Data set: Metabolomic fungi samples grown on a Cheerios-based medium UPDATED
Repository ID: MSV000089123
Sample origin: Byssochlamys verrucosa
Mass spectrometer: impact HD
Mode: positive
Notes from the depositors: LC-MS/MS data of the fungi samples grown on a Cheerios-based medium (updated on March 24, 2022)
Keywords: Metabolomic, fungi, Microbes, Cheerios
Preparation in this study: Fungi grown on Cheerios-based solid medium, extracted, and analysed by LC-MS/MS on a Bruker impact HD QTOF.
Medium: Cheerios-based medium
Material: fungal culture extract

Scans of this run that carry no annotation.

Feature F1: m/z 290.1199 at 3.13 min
big peaks (50-100%):
236.057
mid-size peaks (10-50%):
136.063,242.054,288.144
small peaks (0-10%):
111.047,120.081,137.098,145.049,153.037,187.057,202.105,204.067,205.071,217.096,231.075,233.089,235.045,243.055

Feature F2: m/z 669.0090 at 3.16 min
big peaks (50-100%):
345.003,347.000
mid-size peaks (10-50%):
346.006
small peaks (0-10%):
169.979,171.975,275.001,276.997,348.004,348.998,364.990

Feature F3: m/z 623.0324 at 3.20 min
big peaks (50-100%):
540.007,623.031
mid-size peaks (10-50%):
293.128,393.974,415.974,455.989,475.995,477.988,541.009,558.016
small peaks (0-10%):
289.944,290.928,291.938,331.953,351.960,413.978,457.977,478.985

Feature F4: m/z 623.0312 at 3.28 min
big peaks (50-100%):
540.006,623.032
mid-size peaks (10-50%):
393.970,415.974,455.987,475.992,477.991,558.017
small peaks (0-10%):
245.943,289.945,291.936,331.956,353.952,395.969,413.981,457.980,541.007

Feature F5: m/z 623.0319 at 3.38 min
big peaks (50-100%):
540.006,623.033
mid-size peaks (10-50%):
393.973,455.990,475.995,477.990,541.012,558.017
small peaks (0-10%):
289.946,311.950,323.151,331.954,333.952,351.963,395.968,413.978,415.973,457.989

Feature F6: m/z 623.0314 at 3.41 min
big peaks (50-100%):
540.007,623.033
mid-size peaks (10-50%):
393.971,455.985,475.995,477.990,558.016
small peaks (0-10%):
259.061,289.947,329.962,331.955,351.961,353.959,413.977,415.974,541.014

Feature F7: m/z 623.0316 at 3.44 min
big peaks (50-100%):
540.005,623.032
mid-size peaks (10-50%):
393.970,455.990,475.994,477.991,541.011,558.017
small peaks (0-10%):
259.063,289.945,290.931,291.940,331.955,333.947,349.964,351.959,413.976,415.971

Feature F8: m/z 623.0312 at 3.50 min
big peaks (50-100%):
540.007,623.033
mid-size peaks (10-50%):
393.971,413.976,415.971,455.990,475.991,477.990,558.015
small peaks (0-10%):
269.938,289.945,290.933,331.954,333.952,351.963,373.962,541.005,559.023

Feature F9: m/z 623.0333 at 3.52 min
big peaks (50-100%):
540.005,623.031
mid-size peaks (10-50%):
331.955,393.972,413.976,455.988,475.998,477.989,541.009,558.017
small peaks (0-10%):
123.044,269.936,289.946,329.959,351.959,353.961,395.973,415.971

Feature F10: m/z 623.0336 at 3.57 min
big peaks (50-100%):
540.007,623.033
mid-size peaks (10-50%):
315.086,393.972,413.977,455.988,475.994,477.992,541.008,558.016
small peaks (0-10%):
269.938,289.943,331.956,351.960,415.972,478.990,522.120,523.123

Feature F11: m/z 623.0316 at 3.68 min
big peaks (50-100%):
540.007,623.032
mid-size peaks (10-50%):
393.974,413.979,455.989,475.993,477.990,558.019
small peaks (0-10%):
123.042,209.080,247.933,289.941,331.956,351.960,415.977,457.979,541.012,621.300

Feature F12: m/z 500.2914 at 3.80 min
big peaks (50-100%):
469.249
mid-size peaks (10-50%):
321.198,470.251
small peaks (0-10%):
123.042,131.050,137.058,148.113,149.118,162.130,176.144,179.070,181.088,197.078,219.065,238.121,322.204,471.250,500.292
